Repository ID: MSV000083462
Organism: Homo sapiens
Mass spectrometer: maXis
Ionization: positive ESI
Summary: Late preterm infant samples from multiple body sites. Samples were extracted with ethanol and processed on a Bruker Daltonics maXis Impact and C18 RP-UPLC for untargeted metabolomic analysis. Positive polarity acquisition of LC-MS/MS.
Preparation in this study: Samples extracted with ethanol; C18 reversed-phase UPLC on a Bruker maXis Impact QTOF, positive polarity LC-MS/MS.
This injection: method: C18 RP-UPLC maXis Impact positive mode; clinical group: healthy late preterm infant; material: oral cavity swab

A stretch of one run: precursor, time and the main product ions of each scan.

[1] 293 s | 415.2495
MAJOR, 25-100%	83.0898, 97.1057, 107.0910, 125.1015, 171.1087, 189.1204, 227.1369
MODERATE, 5-25%	81.0732, 135.0867, 415.2478

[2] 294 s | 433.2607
MAJOR, 25-100%	125.1013, 171.1073, 189.1204, 227.1374, 245.1484
MODERATE, 5-25%	97.1051, 107.0890, 228.1400, 397.2382, 415.2495

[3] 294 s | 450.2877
MAJOR, 25-100%	125.1021, 189.1207, 227.1373, 245.1463, 415.2516, 447.2521
MODERATE, 5-25%	97.1063, 171.1082, 397.2398, 448.2566

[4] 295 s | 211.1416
MAJOR, 25-100%	105.0385, 149.0658
MODERATE, 5-25%	95.0528, 106.0410
MINOR, 0-5%	77.0403, 93.0747, 105.0737, 150.0688

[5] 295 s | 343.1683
MAJOR, 25-100%	105.0379, 163.0821
MODERATE, 5-25%	106.0417, 119.0908, 156.0874, 157.0950, 164.0871, 193.1302, 215.0297, 293.2231

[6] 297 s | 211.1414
MAJOR, 25-100%	105.0383, 149.0664
MODERATE, 5-25%	77.0425, 95.0529
MINOR, 0-5%	79.0591, 91.0584, 106.0410, 150.0675

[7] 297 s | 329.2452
MAJOR, 25-100%	105.0376, 149.0660
MODERATE, 5-25%	95.0887, 109.1057, 133.1066, 139.1179, 155.1121, 157.1290, 173.1247, 293.2242

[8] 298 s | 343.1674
MAJOR, 25-100%	105.0377, 163.0822
MODERATE, 5-25%	95.0529, 106.0419, 149.0649, 153.0968, 164.0841, 211.1428, 247.0991, 285.1094

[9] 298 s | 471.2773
MAJOR, 25-100%	227.1384, 233.0886, 261.1210
MODERATE, 5-25%	125.1005, 135.1228, 163.1206, 181.1299, 189.1198, 262.1227, 471.2809

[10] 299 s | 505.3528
MAJOR, 25-100%	505.3539
MODERATE, 5-25%	105.0393, 125.1008, 181.1305, 227.1392, 233.0865, 267.1687, 285.1130, 503.2842, 503.3174

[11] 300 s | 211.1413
MAJOR, 25-100%	105.0382, 149.0653
MODERATE, 5-25%	77.0413, 91.0574, 95.0532, 105.0740, 106.0416
MINOR, 0-5%	81.0383, 81.0734, 150.0702

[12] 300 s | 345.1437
MAJOR, 25-100%	105.0376, 163.0820
MODERATE, 5-25%	106.0407, 109.1048, 121.1056, 149.0678, 164.0858, 179.0786, 247.0973, 293.2239

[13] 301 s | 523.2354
MAJOR, 25-100%	403.1880, 463.2110, 521.3654, 523.2355
MODERATE, 5-25%	117.0745, 143.0914, 201.1356, 283.1422, 464.2172, 521.3307

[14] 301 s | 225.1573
MAJOR, 25-100%	225.1570
MODERATE, 5-25%	105.0383, 109.0689, 149.0664, 149.1021, 167.0769, 168.0819, 177.0968, 195.1089, 210.1323

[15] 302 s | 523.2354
MAJOR, 25-100%	403.1889, 463.2123, 521.3621, 523.2353
MODERATE, 5-25%	201.1361, 283.1423, 343.1606, 464.2150, 520.3152, 521.2976

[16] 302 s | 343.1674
MAJOR, 25-100%	105.0380, 163.0815
MODERATE, 5-25%	149.0654, 164.0858
MINOR, 0-5%	106.0421, 125.1020, 197.0163, 215.0310, 291.2091

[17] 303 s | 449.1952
MAJOR, 25-100%	333.1071, 449.1948
MODERATE, 5-25%	227.1359
MINOR, 0-5%	125.1002, 139.1167, 189.1182, 241.1543, 245.1484, 334.1092, 447.2548

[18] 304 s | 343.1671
MAJOR, 25-100%	105.0378, 163.0817
MODERATE, 5-25%	106.0402, 149.0663, 164.0856
MINOR, 0-5%	93.0747, 95.0889, 105.0739, 215.0304, 247.0952

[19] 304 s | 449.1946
MAJOR, 25-100%	449.1945
MODERATE, 5-25%	133.0699, 333.1084, 447.2482
MINOR, 0-5%	105.0363, 125.1017, 149.0636, 215.0294, 245.1476, 334.1121

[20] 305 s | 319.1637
MAJOR, 25-100%	319.1634
MODERATE, 5-25%	105.0379, 149.0648, 150.0689, 197.1221, 215.0291
MINOR, 0-5%	106.0416, 151.0727, 164.0649, 179.0079

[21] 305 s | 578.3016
MAJOR, 25-100%	143.0910, 201.1347, 261.1197, 337.1170, 338.1221
MODERATE, 5-25%	261.1577, 262.1243, 365.1508, 463.2108, 523.2367

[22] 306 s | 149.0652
MAJOR, 25-100%	95.0527, 105.0389
MODERATE, 5-25%	77.0417, 106.0402, 149.0657
MINOR, 0-5%	96.0549

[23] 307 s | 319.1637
MAJOR, 25-100%	149.0649, 319.1624
MODERATE, 5-25%	105.0372, 106.0425, 133.1037, 150.0663, 151.0745, 197.1249, 215.0316, 245.0782

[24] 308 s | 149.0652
MAJOR, 25-100%	95.0529, 105.0383
MODERATE, 5-25%	77.0422, 106.0408, 149.0662

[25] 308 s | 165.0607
MAJOR, 25-100%	121.0339
MODERATE, 5-25%	77.0425, 95.0539, 105.0395, 111.0492, 122.0367, 165.0607

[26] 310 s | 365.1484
MAJOR, 25-100%	365.1483
MODERATE, 5-25%	105.0377, 133.1069, 151.1176, 179.0080, 197.0207, 215.0322, 243.1097, 363.1981, 363.2267

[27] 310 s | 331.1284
MAJOR, 25-100%	105.0370, 149.0648, 165.0609
MODERATE, 5-25%	121.0324, 150.0677
MINOR, 0-5%	113.0639

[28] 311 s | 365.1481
MAJOR, 25-100%	365.1480
MODERATE, 5-25%	95.0902, 105.0372, 145.1071, 149.0659, 197.0196, 215.0281, 247.0926, 267.0598, 363.2215

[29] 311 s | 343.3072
MAJOR, 25-100%	240.2405
MODERATE, 5-25%	105.0370, 163.0808, 241.2437
MINOR, 0-5%	183.1809

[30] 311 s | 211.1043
MAJOR, 25-100%	105.0375, 149.0645
MODERATE, 5-25%	95.0533, 106.0409
MINOR, 0-5%	77.0396, 150.0681

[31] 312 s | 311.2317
MAJOR, 25-100%	105.0375, 149.0653
MODERATE, 5-25%	105.0737, 107.0882, 121.1055, 133.1040, 135.0862, 147.1224, 149.1015, 275.2095

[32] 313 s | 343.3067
MAJOR, 25-100%	105.0370, 163.0813, 240.2400
MODERATE, 5-25%	183.1809, 241.2434
MINOR, 0-5%	164.0824

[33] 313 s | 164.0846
MAJOR, 25-100%	105.0382, 121.0341
MODERATE, 5-25%	77.0412, 95.0528, 106.0500, 111.0468, 123.0504
MINOR, 0-5%	114.0433

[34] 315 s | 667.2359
MAJOR, 25-100%	337.1159, 353.1114, 609.2709
MODERATE, 5-25%	227.1492, 335.1944, 335.2269, 338.1191, 354.1155, 549.2497, 610.2761

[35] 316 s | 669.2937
MAJOR, 25-100%	549.2471, 609.2711, 669.2940
MODERATE, 5-25%	169.1069, 227.1501, 337.1163, 353.1105, 353.2054, 489.2237, 610.2740

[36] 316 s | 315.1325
MAJOR, 25-100%	105.0368, 149.0647
MODERATE, 5-25%	150.0686

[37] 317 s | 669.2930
MAJOR, 25-100%	549.2482, 609.2706, 669.2939
MODERATE, 5-25%	169.1069, 227.1501, 337.1139, 429.2021, 489.2238, 550.2513, 610.2740

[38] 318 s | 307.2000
MAJOR, 25-100%	163.0804
MODERATE, 5-25%	95.0512, 105.0402, 107.0889, 109.0687, 125.0989, 135.0871, 193.1277, 205.1305, 291.2037

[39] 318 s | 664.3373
MAJOR, 25-100%	169.1070, 227.1502, 287.1725, 347.1957, 549.2484, 609.2701
MODERATE, 5-25%	185.1396, 337.1149, 353.1099, 489.2246

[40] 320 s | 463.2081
MAJOR, 25-100%	463.2087
MODERATE, 5-25%	347.1219
MINOR, 0-5%	105.0380, 135.0867, 149.0640, 233.0867, 348.1248, 460.2611, 461.2606, 461.2959

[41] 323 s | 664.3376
MAJOR, 25-100%	227.1483, 287.1737, 337.1155, 347.1959, 349.2044, 351.2260, 371.2242, 407.2136, 549.2430, 609.2714

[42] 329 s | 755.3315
MAJOR, 25-100%	695.3065, 755.3311
MODERATE, 5-25%	253.1651, 313.1878, 575.2605, 635.2843, 636.2906, 696.3104
MINOR, 0-5%	455.2157, 515.2384

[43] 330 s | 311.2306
MAJOR, 25-100%	105.0365, 149.0645
MODERATE, 5-25%	93.0741, 107.0887, 119.0528, 147.0484
MINOR, 0-5%	95.0853, 105.0734, 109.1019, 147.1210

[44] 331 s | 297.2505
MAJOR, 25-100%	133.0684
MODERATE, 5-25%	93.0720, 95.0889, 105.0726, 107.0877, 109.1051, 121.1045, 135.1206, 149.1367, 215.0286

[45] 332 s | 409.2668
MAJOR, 25-100%	409.2651
MODERATE, 5-25%	109.1046, 119.0897, 131.0900, 147.1188, 149.0615, 205.1272, 351.1732, 407.1996, 407.2513

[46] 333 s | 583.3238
MAJOR, 25-100%	267.1639, 337.1101, 583.3229
MODERATE, 5-25%	227.1356, 303.1587, 338.1148, 395.2179, 409.2287, 581.3150, 581.3577

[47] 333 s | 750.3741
MAJOR, 25-100%	195.1214, 253.1663, 313.1880, 373.2105, 575.2591, 635.2847, 695.3040
MODERATE, 5-25%	254.1701, 314.1907, 433.2293

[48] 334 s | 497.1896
MAJOR, 25-100%	497.1917
MODERATE, 5-25%	233.0834, 261.1168, 277.0767, 495.3077
MINOR, 0-5%	105.0360, 107.0899, 121.1056, 267.0650, 375.1484

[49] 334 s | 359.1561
MAJOR, 25-100%	105.0362, 163.0799
MODERATE, 5-25%	106.0390, 125.0994, 147.0478, 149.0629, 164.0824, 197.0205, 245.0733, 359.1590

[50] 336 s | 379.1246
MAJOR, 25-100%	379.1233
MODERATE, 5-25%	105.0351, 149.0638, 193.1248, 197.0221, 215.0291, 215.1380, 229.0775, 377.2012, 377.2416

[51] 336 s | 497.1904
MAJOR, 25-100%	497.1911
MODERATE, 5-25%	233.0836, 261.1163, 381.1032
MINOR, 0-5%	125.1013, 262.1189, 305.1040, 375.1494, 382.1043, 495.3066

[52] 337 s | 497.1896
MAJOR, 25-100%	497.1903
MODERATE, 5-25%	233.0828, 261.1169, 381.1028
MINOR, 0-5%	153.0967, 234.0869, 305.1074, 375.1476, 382.1071, 495.3055

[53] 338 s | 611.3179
MAJOR, 25-100%	611.3179
MODERATE, 5-25%	211.0986, 423.2100, 424.2117, 437.2266
MINOR, 0-5%	125.0992, 197.0820, 227.1335, 609.2904, 609.3401

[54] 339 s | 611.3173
MAJOR, 25-100%	611.3188
MODERATE, 5-25%	211.0975, 227.1326, 337.1112, 365.1484, 423.2081, 437.2238, 609.3359
MINOR, 0-5%	125.0989, 399.0796

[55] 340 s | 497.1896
MAJOR, 25-100%	233.0837, 381.1028, 497.1891
MODERATE, 5-25%	382.1055
MINOR, 0-5%	157.0877, 234.0876, 261.1164, 305.1065

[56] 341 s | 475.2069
MAJOR, 25-100%	149.0631
MODERATE, 5-25%	105.0363, 149.0266, 150.0665, 163.0798, 415.1927, 473.2584
MINOR, 0-5%	193.0886, 361.1320, 429.3475

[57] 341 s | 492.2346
MAJOR, 25-100%	149.0630, 233.0840, 381.1031
MODERATE, 5-25%	105.0366, 149.0274, 150.0665, 163.0788, 193.0921, 277.0782, 489.2906

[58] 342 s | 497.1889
MAJOR, 25-100%	497.1890
MODERATE, 5-25%	129.0554, 233.0841, 277.0746, 381.1034
MINOR, 0-5%	234.0873, 261.1153, 278.0761, 375.1490, 382.1069

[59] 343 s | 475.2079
MAJOR, 25-100%	105.0364, 149.0276, 149.0631, 163.0794, 355.1771
MODERATE, 5-25%	161.0414, 164.0826, 361.1309, 415.1954, 473.2990

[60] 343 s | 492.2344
MAJOR, 25-100%	105.0359, 149.0643, 163.0788, 277.0746
MODERATE, 5-25%	129.0554, 149.0271, 164.0817, 233.0862, 375.1509, 490.2944

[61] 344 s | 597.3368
MAJOR, 25-100%	595.3570, 597.3372
MODERATE, 5-25%	227.1324, 409.2291, 410.2303, 437.2239
MINOR, 0-5%	125.0988, 211.0974, 387.2446, 407.0657

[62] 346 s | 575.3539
MAJOR, 25-100%	227.1325, 261.1162, 337.1126, 365.1426
MODERATE, 5-25%	125.0989, 189.1156, 245.1451, 335.2270, 338.1159, 397.3169

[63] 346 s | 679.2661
MAJOR, 25-100%	337.1118, 365.1438, 366.1466
MODERATE, 5-25%	338.1163, 367.2151
MINOR, 0-5%	335.2308, 363.1850, 365.1982, 367.1534, 437.2089

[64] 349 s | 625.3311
MAJOR, 25-100%	437.2233, 622.0407, 625.3307
MODERATE, 5-25%	211.0984, 227.1326, 438.2269, 540.0172, 623.0429
MINOR, 0-5%	477.9974, 558.0287

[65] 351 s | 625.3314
MAJOR, 25-100%	622.0405, 625.3318
MODERATE, 5-25%	437.2215, 540.0151, 623.0433
MINOR, 0-5%	477.9958, 558.0220

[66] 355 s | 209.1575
MAJOR, 25-100%	105.0357, 149.0630, 209.1577
MODERATE, 5-25%	77.0420, 95.0507, 179.1111, 194.1341
MINOR, 0-5%	81.0720, 106.0390, 107.0884

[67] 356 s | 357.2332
MAJOR, 25-100%	105.0351, 121.0309, 163.0788, 179.0738
MODERATE, 5-25%	83.0879, 109.1027, 123.0819, 149.0617, 161.0634, 355.2878

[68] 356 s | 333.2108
MAJOR, 25-100%	105.0358, 149.0624
MODERATE, 5-25%	150.0651, 331.1945, 333.2092

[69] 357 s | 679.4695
MAJOR, 25-100%	337.1087, 365.1414, 679.4689
MODERATE, 5-25%	338.1139, 363.1245, 366.1440, 367.2128
MINOR, 0-5%	335.2251, 367.1530, 677.4529

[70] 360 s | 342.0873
MAJOR, 25-100%	105.0353, 149.0620
MODERATE, 5-25%	95.0510, 106.0387, 150.9866, 168.9972, 195.0129, 212.9876, 239.0035, 283.0300

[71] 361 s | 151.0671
MAJOR, 25-100%	77.0404, 95.0507, 105.0367
MODERATE, 5-25%	106.0398, 149.0619
MINOR, 0-5%	96.0541

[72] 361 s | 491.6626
MAJOR, 25-100%	105.0351, 149.0619, 334.1011, 475.1129
MODERATE, 5-25%	215.0257, 285.0683, 335.1041, 371.0854, 389.0964, 476.1163

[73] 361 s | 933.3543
MAJOR, 25-100%	619.2331, 620.2365
MODERATE, 5-25%	469.0531, 621.2352, 637.2435
MINOR, 0-5%	638.2469

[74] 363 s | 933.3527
MAJOR, 25-100%	619.2328, 620.2358
MODERATE, 5-25%	469.0541, 621.2340, 637.2427
MINOR, 0-5%	638.2457

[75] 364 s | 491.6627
MAJOR, 25-100%	105.0352, 149.0620, 334.1012, 475.1129
MODERATE, 5-25%	215.0257, 285.0691, 335.1044, 371.0850, 389.0954, 476.1158

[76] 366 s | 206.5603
MAJOR, 25-100%	105.0360, 179.0039, 197.0141
MODERATE, 5-25%	77.0386, 95.0494, 96.0538, 106.0398, 150.9863, 160.9930, 198.0191

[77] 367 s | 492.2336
MAJOR, 25-100%	105.0353, 149.0619, 334.1014, 475.1131
MODERATE, 5-25%	215.0257, 285.0679, 335.1042, 371.0857, 389.0955, 476.1163

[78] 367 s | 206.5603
MAJOR, 25-100%	105.0358, 197.0150
MODERATE, 5-25%	77.0394, 95.0499, 106.0401, 150.9857, 160.9943, 168.9947, 179.0033, 196.9910

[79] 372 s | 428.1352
MAJOR, 25-100%	105.0350, 149.0620, 181.0412, 215.0240, 245.0378, 263.0476, 267.0560, 271.0761, 285.0686
MODERATE, 5-25%	197.0160

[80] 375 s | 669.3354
MAJOR, 25-100%	337.1091, 371.2135, 373.2307, 391.2413
MODERATE, 5-25%	338.1101, 355.2187, 369.1967, 374.2328, 511.1701, 669.3382

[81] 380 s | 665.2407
MAJOR, 25-100%	337.1069, 351.1227
MODERATE, 5-25%	338.1102, 352.1260
MINOR, 0-5%	353.1310

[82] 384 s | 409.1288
MAJOR, 25-100%	409.1287
MODERATE, 5-25%	81.0699, 105.0360, 107.0854, 109.1031, 121.1034, 149.0609, 231.0296, 405.1739, 407.2404

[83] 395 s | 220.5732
MAJOR, 25-100%	105.0344, 150.9843, 168.9946, 179.0017, 197.0123, 215.0227
MODERATE, 5-25%	95.0500, 151.9886, 160.9928, 216.0268

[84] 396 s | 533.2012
MAJOR, 25-100%	105.0336, 163.0757, 362.1280, 503.1380, 504.1409
MODERATE, 5-25%	164.0792, 215.0227, 363.1309, 399.1117, 521.1484

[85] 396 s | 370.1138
MAJOR, 25-100%	105.0340, 163.0755
MODERATE, 5-25%	95.0504, 106.0371, 150.9843, 209.0260, 253.0163
MINOR, 0-5%	168.9949, 212.9854, 357.0431

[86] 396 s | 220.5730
MAJOR, 25-100%	105.0343, 150.9844, 168.9951, 179.0033, 197.0119, 215.0219
MODERATE, 5-25%	77.0403, 95.0490, 132.9746, 160.9902

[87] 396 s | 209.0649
MAJOR, 25-100%	105.0339, 197.0124
MODERATE, 5-25%	77.0396, 95.0475, 106.0344, 149.0607, 160.9905, 179.0031

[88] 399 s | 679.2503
MAJOR, 25-100%	337.1040, 365.1359
MODERATE, 5-25%	338.1069, 366.1385
MINOR, 0-5%	676.4005

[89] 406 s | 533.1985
MAJOR, 25-100%	105.0333, 163.0748, 301.1082, 362.1261, 399.1097, 503.1354, 521.1454
MODERATE, 5-25%	215.0217, 381.0996, 504.1386

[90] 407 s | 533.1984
MAJOR, 25-100%	105.0331, 163.0746, 301.1079, 362.1263, 399.1093, 503.1353
MODERATE, 5-25%	215.0216, 381.0994, 504.1385, 521.1455

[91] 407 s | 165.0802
MAJOR, 25-100%	95.0488, 105.0347
MODERATE, 5-25%	77.0389, 106.0375
MINOR, 0-5%	96.0526

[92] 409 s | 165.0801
MAJOR, 25-100%	77.0388, 95.0489, 105.0347
MODERATE, 5-25%	106.0376
MINOR, 0-5%	96.0526

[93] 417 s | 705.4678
MAJOR, 25-100%	89.0628, 133.0903, 177.1178, 247.2137, 365.1477, 702.4369, 702.9394
MODERATE, 5-25%	121.0690, 291.2413, 366.1511

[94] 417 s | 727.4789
MAJOR, 25-100%	89.0631, 121.0687, 133.0903, 177.1183, 247.2138, 291.2416, 724.4500, 724.9537, 725.4573
MODERATE, 5-25%	144.0823

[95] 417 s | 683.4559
MAJOR, 25-100%	89.0630, 121.0687, 133.0902, 177.1180, 247.2137, 291.2415, 680.4229, 680.9241, 681.4260
MODERATE, 5-25%	165.0965

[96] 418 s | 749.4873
MAJOR, 25-100%	89.0629, 133.0905, 144.0821, 177.1180, 247.2138, 291.2416, 451.2444, 746.4653, 746.9686, 747.4718

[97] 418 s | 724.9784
MAJOR, 25-100%	89.0630, 133.0904, 177.1181, 247.2138, 291.2416
MODERATE, 5-25%	121.0687, 124.0852, 144.0824, 166.0964, 407.2169

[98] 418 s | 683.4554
MAJOR, 25-100%	89.0639, 121.0700, 133.0917, 177.1198, 247.2161, 291.2441, 680.4297, 680.9316, 681.4341
MODERATE, 5-25%	451.2495

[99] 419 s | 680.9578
MAJOR, 25-100%	89.0641, 121.0700, 133.0917, 177.1199, 247.2163, 291.2442, 365.1516
MODERATE, 5-25%	144.0833, 165.0985, 451.2495

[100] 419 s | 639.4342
MAJOR, 25-100%	89.0638, 121.0700, 133.0916, 177.1196, 247.2162, 291.2449, 636.4017, 636.9041, 637.4041
MODERATE, 5-25%	165.0980
